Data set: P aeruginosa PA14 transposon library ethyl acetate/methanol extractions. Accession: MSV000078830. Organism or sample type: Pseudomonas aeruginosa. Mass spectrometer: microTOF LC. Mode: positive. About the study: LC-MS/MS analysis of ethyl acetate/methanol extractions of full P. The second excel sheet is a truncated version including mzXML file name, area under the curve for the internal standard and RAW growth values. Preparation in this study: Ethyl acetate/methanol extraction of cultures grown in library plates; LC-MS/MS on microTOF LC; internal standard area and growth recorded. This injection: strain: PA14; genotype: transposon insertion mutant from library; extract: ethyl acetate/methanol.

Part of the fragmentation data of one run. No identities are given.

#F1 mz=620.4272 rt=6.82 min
144.073:5 226.957:3 259.166:4 283.175:4 305.078:4 517.342:3 543.262:6 576.881:5 579.339:5 620.418:100

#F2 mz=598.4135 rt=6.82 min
89.057:32 144.073:49 265.172:32 305.201:37 375.188:39 421.252:30 527.388:33 529.005:33 569.296:39 596.291:100

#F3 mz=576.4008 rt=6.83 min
117.019:61 133.083:68 144.081:100 245.119:78 291.125:61 322.316:59 365.218:73 421.226:88 482.166:88 523.288:59

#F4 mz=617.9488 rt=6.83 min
166.085:86 177.110:88 191.070:58 240.960:77 284.194:100 388.377:79 391.209:58 448.282:67 499.421:67 579.333:79

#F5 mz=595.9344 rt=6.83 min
122.092:100 144.081:92 177.122:62 182.163:66 332.220:42 333.174:72 377.216:42 545.314:44 562.293:56 569.328:54

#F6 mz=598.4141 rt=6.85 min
97.098:82 107.076:71 122.064:89 177.114:68 296.204:71 334.199:74 347.175:66 377.216:61 421.247:71 555.693:100

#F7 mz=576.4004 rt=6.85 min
140.084:52 166.094:100 224.954:66 261.129:70 347.139:50 349.173:50 361.130:86 529.401:75 551.299:52 572.832:68

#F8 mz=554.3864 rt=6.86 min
89.063:55 133.090:53 298.353:51 299.361:91 385.268:47 439.193:87 510.090:62 551.392:64 551.642:70 552.631:100

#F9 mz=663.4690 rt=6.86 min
327.083:27 383.143:29 439.204:72 440.210:26 495.266:99 496.271:20 551.329:100 552.334:32 607.393:42 608.393:19

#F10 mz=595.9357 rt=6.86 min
89.063:70 133.090:62 144.098:100 178.125:98 252.975:80 377.216:52 378.220:67 479.217:52 551.808:55 587.432:75

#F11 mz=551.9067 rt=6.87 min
102.071:94 123.930:60 166.086:97 211.139:66 244.122:80 283.165:100 295.163:69 314.186:80 485.348:71 550.342:86

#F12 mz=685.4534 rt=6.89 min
241.054:54 311.248:52 440.216:63 441.206:52 496.266:100 532.867:54 551.328:58 661.693:69 664.450:60 683.631:57

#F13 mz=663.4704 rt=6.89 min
327.084:10 383.141:22 439.203:54 440.215:8 495.266:100 496.271:30 551.327:79 552.333:28 607.390:30 608.392:11

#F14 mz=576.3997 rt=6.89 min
89.063:69 166.085:100 167.939:86 170.934:94 199.090:66 312.087:80 411.304:71 436.378:54 487.203:77 513.420:74

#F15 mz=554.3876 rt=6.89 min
217.108:21 255.169:23 266.180:23 347.210:22 421.243:23 485.165:30 531.867:28 550.627:60 551.639:100 552.631:34

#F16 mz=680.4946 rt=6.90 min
383.141:34 439.204:43 495.270:100 496.272:23 551.332:83 552.331:16 607.393:74 608.388:29 663.454:32 664.454:16

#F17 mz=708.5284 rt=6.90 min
439.202:37 440.202:23 495.266:94 496.269:27 551.328:100 552.329:26 607.395:65 608.401:29 663.468:47 664.457:20

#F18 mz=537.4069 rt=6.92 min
201.164:74 203.149:61 244.171:79 258.161:63 286.182:100 325.251:53 369.199:87 469.471:97 495.312:63 532.852:66

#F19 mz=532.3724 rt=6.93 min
115.034:63 143.027:97 151.158:78 153.076:94 177.114:66 200.108:100 297.313:75 399.217:84 455.341:63 487.330:63

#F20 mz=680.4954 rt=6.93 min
383.136:15 439.204:41 440.212:21 495.262:85 496.270:20 551.330:100 552.340:24 607.393:79 608.398:23 663.455:24

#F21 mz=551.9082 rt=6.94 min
177.105:42 240.233:40 270.188:42 298.347:100 299.354:53 377.203:42 481.256:38 513.377:50 526.267:33

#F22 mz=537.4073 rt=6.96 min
135.083:24 286.173:35 369.205:40 370.205:44 371.764:25 416.114:24 495.299:100 535.406:24

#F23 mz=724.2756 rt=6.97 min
439.201:3 495.266:5 551.331:3 607.395:4 663.457:2 683.238:15 684.241:5 685.227:7 685.438:100 686.445:29

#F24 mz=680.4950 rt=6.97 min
383.137:34 439.205:51 495.265:85 496.270:23 551.327:100 552.331:16 607.395:93 608.394:31 663.456:21 664.459:23

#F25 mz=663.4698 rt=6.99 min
327.074:14 383.139:26 439.203:51 440.199:11 495.262:93 496.266:33 551.328:100 552.328:26 607.390:31 608.399:10

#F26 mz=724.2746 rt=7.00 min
439.198:6 495.263:7 551.321:5 552.327:3 607.387:6 683.234:12 684.241:4 685.236:6 685.434:100 686.439:39

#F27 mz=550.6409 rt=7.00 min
211.212:28 219.169:24 298.351:100 315.712:34

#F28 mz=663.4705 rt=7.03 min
327.078:13 383.139:26 439.199:52 440.203:16 495.265:100 496.269:26 551.329:74 552.329:24 607.392:25 608.395:15

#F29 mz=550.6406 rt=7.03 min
95.092:34 211.138:36 286.196:30 298.347:100 335.223:26 407.678:27 467.111:39 548.651:39

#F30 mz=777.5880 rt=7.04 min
177.113:34 260.161:40 273.961:43 337.151:40 442.295:33 444.308:100 444.806:44 445.316:84 608.407:46 719.688:33

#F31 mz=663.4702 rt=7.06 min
327.078:11 383.148:27 439.206:51 440.203:12 495.269:100 496.273:27 551.330:89 552.336:20 607.395:31 608.398:12

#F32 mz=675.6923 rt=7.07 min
100.079:6 111.115:5 114.096:4 149.134:9 198.185:5 282.279:5 303.309:17 321.318:34 338.346:100 339.346:23

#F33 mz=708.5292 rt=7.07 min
383.148:20 439.210:78 440.216:18 495.269:100 496.273:58 551.331:67 552.336:41 607.394:91 608.393:23 663.449:34

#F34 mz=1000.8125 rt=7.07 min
439.208:20 495.270:100 496.272:29 551.333:97 552.337:27 607.396:96 608.397:37 663.458:98 664.461:48 665.463:10

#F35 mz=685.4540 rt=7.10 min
288.175:49 439.207:40 440.200:100 496.271:36 497.284:75 552.360:38 608.385:31 609.420:30 640.553:38 664.478:43

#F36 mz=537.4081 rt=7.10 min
118.049:74 369.214:53 472.102:44 495.286:53 505.295:51 530.606:100

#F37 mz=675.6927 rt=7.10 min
97.104:8 198.190:7 212.203:10 268.265:8 303.304:15 304.315:8 321.320:53 322.320:13 338.347:100 339.345:24

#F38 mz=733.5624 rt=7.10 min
344.308:50 396.396:52 397.438:50 495.286:60 538.372:57 645.482:52 663.451:100 688.474:52 690.499:52 717.592:86

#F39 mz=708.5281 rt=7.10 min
383.133:20 439.210:47 495.266:100 496.270:44 551.334:62 552.338:21 607.396:90 608.396:25 663.457:58 706.497:20

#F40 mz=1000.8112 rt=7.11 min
439.208:10 495.269:72 496.271:23 551.330:96 552.335:26 607.393:100 608.399:37 663.457:100 664.461:48 665.459:10

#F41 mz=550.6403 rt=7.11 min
123.080:18 221.233:18 245.220:23 298.347:100 299.346:33 300.355:32 445.253:20

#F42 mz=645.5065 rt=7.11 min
239.149:73 287.148:42 312.292:69 374.030:60 474.195:46 488.219:100 537.402:46

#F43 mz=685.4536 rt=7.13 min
111.124:49 133.086:46 415.464:49 440.205:61 495.258:100 497.282:46 553.333:64 579.364:59 602.496:53 665.436:64

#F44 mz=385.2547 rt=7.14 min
102.013:15 160.995:44 162.992:10 211.166:5 231.098:5 263.245:4 273.121:100 274.127:14 275.121:13 277.158:4

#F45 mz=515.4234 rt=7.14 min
89.002:8 105.002:6 115.023:8 143.022:6 144.027:7 172.119:11 189.092:5 192.199:6 286.175:8 513.416:100

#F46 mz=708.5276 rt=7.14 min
383.137:16 439.201:56 440.214:19 495.268:100 551.334:57 552.331:37 607.396:85 608.387:16 663.451:32 664.458:24

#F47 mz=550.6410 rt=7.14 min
96.095:17 216.151:22 298.346:100 337.141:14 417.871:14 440.743:30 493.243:23 509.348:16 510.362:19 548.617:10

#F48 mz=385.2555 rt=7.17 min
102.014:26 118.975:7 160.996:39 161.993:3 162.995:4 231.101:2 273.121:100 274.125:13 275.123:5

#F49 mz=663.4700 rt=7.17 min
327.073:7 383.137:23 439.207:26 440.213:8 495.268:100 496.265:13 551.327:60 552.332:19 607.389:19 608.374:8

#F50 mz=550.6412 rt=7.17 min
130.092:15 283.185:17 296.332:25 298.351:100 299.345:23 313.180:15 314.219:12 432.909:18 512.466:11 548.454:17

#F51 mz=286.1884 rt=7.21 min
146.063:50 147.064:15 159.072:14 161.047:20 175.063:100 186.053:95 188.072:61 200.077:15 201.077:23 202.082:16

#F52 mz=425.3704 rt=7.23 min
146.107:6 146.987:8 158.999:10 172.119:5 184.899:5 224.151:5 289.018:6 391.252:7 407.303:23 423.328:100

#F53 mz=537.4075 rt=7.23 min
252.143:89 284.173:81 364.267:69 367.132:56 419.317:92 523.885:100 530.236:67

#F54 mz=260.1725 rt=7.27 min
117.074:14 146.061:20 148.071:12 159.071:14 175.065:100 176.064:12 186.083:20 188.074:17 189.078:14 200.126:11

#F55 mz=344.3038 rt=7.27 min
149.097:19 273.214:58 287.244:19 297.786:19 328.265:100 329.275:51 330.271:57 341.297:22 341.390:22 342.243:23

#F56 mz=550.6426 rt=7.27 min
97.104:12 286.187:15 298.351:100 299.347:32 300.376:19 333.127:13 339.181:12 344.295:12 502.417:18 512.020:11

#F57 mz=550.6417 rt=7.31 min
107.083:39 256.067:25 296.336:21 298.353:100 299.357:43 327.245:19 328.191:18 363.175:22 437.352:40 548.412:28

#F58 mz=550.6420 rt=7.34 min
177.156:23 191.175:26 220.143:24 283.272:24 296.336:50 298.348:100 313.260:28 483.357:34 515.445:29 547.338:34

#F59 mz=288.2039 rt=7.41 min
146.059:20 162.052:11 172.078:14 175.063:100 175.151:12 186.056:79 187.056:16 197.081:12 285.325:11 286.180:68

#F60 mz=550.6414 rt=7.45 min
87.047:50 298.348:100 299.342:48 358.308:36 419.227:32 441.372:38 443.169:33 497.285:33 547.280:36 547.387:29

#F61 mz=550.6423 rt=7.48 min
140.137:52 298.342:100 386.456:65 518.340:50 547.576:43

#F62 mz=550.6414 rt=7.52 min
186.113:48 244.936:49 254.057:43 296.325:33 298.347:100 299.350:70 548.272:51

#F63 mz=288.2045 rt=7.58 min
146.061:15 147.059:16 174.047:10 175.063:31 176.066:11 186.059:47 188.072:27 213.115:10 216.103:11 286.181:100

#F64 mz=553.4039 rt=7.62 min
95.921:3 263.199:7 298.347:8 299.357:4 312.179:5 313.183:100 314.188:11 315.182:3 550.633:50 551.637:27

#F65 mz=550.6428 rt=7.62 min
164.014:3 171.135:4 218.115:4 261.110:3 263.201:10 298.348:22 313.185:100 314.185:8 385.082:5 390.202:4

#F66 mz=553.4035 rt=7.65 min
103.053:5 263.197:11 296.337:6 298.352:12 299.348:7 313.184:57 314.188:6 369.067:5 550.630:100 551.639:55

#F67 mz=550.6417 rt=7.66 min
263.205:15 268.182:14 298.347:57 299.348:14 313.180:100 385.258:16 422.145:14 446.990:15 506.973:17 547.516:15

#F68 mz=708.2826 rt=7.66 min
299.032:14 317.039:8 383.091:8 595.149:8 651.206:22 652.215:9 667.242:100 668.246:32 669.236:43 670.233:15

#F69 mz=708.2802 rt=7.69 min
299.021:8 383.084:16 385.082:9 434.119:15 651.201:16 667.241:100 668.243:39 669.237:45 670.239:9 685.251:10

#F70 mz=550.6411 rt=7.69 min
142.053:17 215.178:17 286.173:10 298.350:100 299.354:33 300.348:8 313.184:14 505.352:16 507.380:11 547.495:14

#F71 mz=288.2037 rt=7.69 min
130.071:8 147.071:11 159.070:11 175.062:67 176.070:11 186.061:22 187.061:9 188.069:20 189.075:8 286.185:100

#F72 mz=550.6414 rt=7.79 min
270.178:50 296.333:100 297.181:53 298.342:80 299.351:45 312.200:80 415.269:63 530.398:60

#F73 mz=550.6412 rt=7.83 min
260.160:28 288.194:31 298.345:100 299.343:54 381.198:20

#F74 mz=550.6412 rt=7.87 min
177.062:56 298.207:28 298.339:87 299.348:100 506.466:43 547.323:61 548.337:46

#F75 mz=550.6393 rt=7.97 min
298.352:100 299.347:18 393.342:25 510.378:15

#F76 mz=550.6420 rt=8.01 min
97.098:37 158.101:35 226.947:26 233.231:29 288.206:26 298.349:100 299.355:53 333.267:37 379.162:32 529.562:27

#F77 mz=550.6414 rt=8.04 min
112.120:34 225.059:41 298.342:100 298.898:27 299.338:29 379.175:41 547.380:23 548.549:27

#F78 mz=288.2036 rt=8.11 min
146.061:15 147.069:17 175.071:25 176.088:13 186.054:75 188.074:21 199.126:12 200.071:24 202.082:11 286.178:100

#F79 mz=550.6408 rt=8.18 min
296.359:4 298.349:11 314.221:4 343.091:5 550.633:100

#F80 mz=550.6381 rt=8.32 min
267.274:9 298.345:21 299.351:9 309.987:10 312.224:11 356.851:11 481.259:14 550.632:100

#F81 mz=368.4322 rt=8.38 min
285.303:95 366.620:100

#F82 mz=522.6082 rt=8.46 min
122.099:69 208.875:39 296.346:41 298.342:100 330.201:47 475.372:55 519.198:69 520.462:55

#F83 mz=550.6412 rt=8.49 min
165.035:22 177.105:26 206.158:16 258.191:18 276.860:21 298.347:100 311.299:19 457.314:18 501.416:16 509.416:32

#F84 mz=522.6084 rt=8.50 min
252.893:64 268.315:75 274.205:78 286.175:69 293.172:69 296.335:64 463.784:83 475.433:81 483.369:100 520.666:69

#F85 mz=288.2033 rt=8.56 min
146.061:11 147.068:28 174.065:11 175.063:58 186.056:96 188.068:22 200.081:12 201.078:12 217.098:10 286.180:100
